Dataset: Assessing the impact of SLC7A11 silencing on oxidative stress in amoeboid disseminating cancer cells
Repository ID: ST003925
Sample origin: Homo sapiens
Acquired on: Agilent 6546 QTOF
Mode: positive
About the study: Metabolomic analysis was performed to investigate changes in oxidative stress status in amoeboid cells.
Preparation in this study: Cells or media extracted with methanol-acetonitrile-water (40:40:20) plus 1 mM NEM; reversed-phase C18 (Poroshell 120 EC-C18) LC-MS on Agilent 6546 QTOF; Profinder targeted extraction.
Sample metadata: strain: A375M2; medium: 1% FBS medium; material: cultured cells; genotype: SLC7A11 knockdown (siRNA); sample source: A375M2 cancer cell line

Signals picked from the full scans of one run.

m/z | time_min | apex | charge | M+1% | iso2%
779.980 | 10.23 | 6.1e3 | - | - | -
1093.452 | 10.23 | 5.6e3 | - | - | -
1071.957 | 10.23 | 5.0e3 | - | - | -
922.000 | 10.23 | 5.0e3 | - | - | -
906.275 | 10.23 | 4.9e3 | - | - | -
711.862 | 10.23 | 4.8e3 | - | - | -
195.111 | 10.23 | 4.8e3 | - | - | -
1107.447 | 10.23 | 4.7e3 | - | - | -
1224.232 | 10.23 | 4.7e3 | - | - | -
957.282 | 10.23 | 4.5e3 | - | - | -
830.586 | 10.24 | 9.8e3 | - | - | -
372.151 | 10.24 | 9.6e3 | - | - | -
766.851 | 10.24 | 8.4e3 | - | - | -
712.011 | 10.24 | 8.3e3 | - | - | -
869.974 | 10.24 | 8.2e3 | - | - | -
1107.110 | 10.24 | 7.9e3 | - | - | -
869.874 | 10.24 | 6.5e3 | - | - | -
396.884 | 10.24 | 6.4e3 | - | - | -
906.374 | 10.24 | 4.8e3 | - | - | -
212.156 | 10.26 | 1.5e4 | - | - | -
229.153 | 10.26 | 1.1e4 | - | - | -
471.057 | 10.26 | 9.7e3 | - | - | -
113.070 | 10.26 | 9.5e3 | - | - | -
127.086 | 10.26 | 8.4e3 | - | - | -
493.039 | 10.26 | 6.1e3 | - | - | -
711.937 | 10.26 | 5.7e3 | - | - | -
766.784 | 10.26 | 5.3e3 | - | - | -
210.109 | 10.26 | 5.0e3 | - | - | -
295.094 | 10.26 | 4.9e3 | - | - | -
1106.900 | 10.26 | 4.8e3 | 3 | 123 | -
301.112 | 10.28 | 1.1e4 | - | - | -
376.891 | 10.28 | 1.1e4 | - | - | -
790.974 | 10.28 | 7.2e3 | - | - | -
1107.003 | 10.28 | 6.0e3 | - | - | -
1107.337 | 10.28 | 5.4e3 | - | - | -
791.068 | 10.28 | 5.3e3 | - | - | -
966.528 | 10.28 | 4.9e3 | - | - | -
779.793 | 10.29 | 7.3e3 | - | - | -
952.617 | 10.29 | 6.3e3 | - | - | -
841.006 | 10.29 | 5.6e3 | - | - | -
790.885 | 10.29 | 5.0e3 | - | - | -
223.092 | 10.31 | 7.4e3 | - | - | -
632.785 | 10.31 | 7.4e3 | - | - | -
176.979 | 10.31 | 6.9e3 | - | - | -
180.929 | 10.33 | 2.0e4 | - | - | -
130.085 | 10.33 | 1.1e4 | - | - | -
258.880 | 10.33 | 9.4e3 | - | - | -
136.930 | 10.33 | 8.6e3 | - | - | -
242.032 | 10.33 | 8.4e3 | - | - | -
304.885 | 10.33 | 8.3e3 | - | - | -
371.990 | 10.33 | 6.7e3 | - | - | -
648.751 | 10.33 | 5.8e3 | - | - | -
870.163 | 10.33 | 4.6e3 | - | - | -
642.736 | 10.33 | 4.5e3 | - | - | -
713.417 | 10.34 | 1.8e4 | 1 | 46 | -
214.926 | 10.34 | 1.7e4 | - | - | -
652.407 | 10.34 | 1.3e4 | - | - | -
158.080 | 10.34 | 1.3e4 | - | - | -
269.111 | 10.34 | 1.2e4 | - | - | -
673.336 | 10.34 | 7.4e3 | - | - | -
226.054 | 10.34 | 6.6e3 | - | - | -
236.909 | 10.34 | 6.2e3 | - | - | -
917.461 | 10.34 | 5.7e3 | - | - | -
264.897 | 10.34 | 5.6e3 | - | - | -
627.316 | 10.36 | 8.9e3 | - | - | -
604.789 | 10.36 | 7.8e3 | - | - | -
943.299 | 10.36 | 7.5e3 | - | - | -
326.867 | 10.36 | 6.2e3 | - | - | -
870.822 | 10.36 | 5.8e3 | - | - | -
1131.470 | 10.36 | 5.6e3 | - | - | -
1028.881 | 10.38 | 7.6e3 | - | - | -
870.590 | 10.38 | 7.3e3 | - | - | -
626.768 | 10.38 | 7.3e3 | - | - | -
1029.063 | 10.38 | 7.1e3 | - | - | -
1131.568 | 10.38 | 6.7e3 | - | - | -
1131.767 | 10.38 | 6.5e3 | - | - | -
920.010 | 10.38 | 6.1e3 | - | - | -
491.296 | 10.38 | 6.1e3 | - | - | -
1131.673 | 10.38 | 5.8e3 | - | - | -
910.160 | 10.38 | 5.8e3 | - | - | -
943.048 | 10.38 | 5.6e3 | 3 | 151 | -
1257.519 | 10.38 | 5.2e3 | - | - | -
845.363 | 10.38 | 5.2e3 | - | - | -
1086.827 | 10.38 | 4.7e3 | - | - | -
453.340 | 10.39 | 1.1e4 | - | - | -
797.282 | 10.39 | 8.3e3 | - | - | -
854.156 | 10.39 | 8.2e3 | - | - | -
870.750 | 10.39 | 7.7e3 | - | - | -
919.856 | 10.39 | 7.6e3 | - | - | -
854.083 | 10.39 | 7.4e3 | - | - | -
854.291 | 10.39 | 7.2e3 | - | - | -
797.348 | 10.39 | 7.0e3 | - | - | -
1028.958 | 10.39 | 6.6e3 | - | - | -
943.220 | 10.39 | 6.4e3 | - | - | -
1257.402 | 10.39 | 6.0e3 | - | - | -
1028.602 | 10.39 | 5.8e3 | - | - | -
1131.660 | 10.39 | 5.5e3 | - | - | -
1256.963 | 10.39 | 4.7e3 | 3 | 132 | -
845.218 | 10.39 | 4.6e3 | - | - | -
854.231 | 10.41 | 8.7e3 | - | - | -
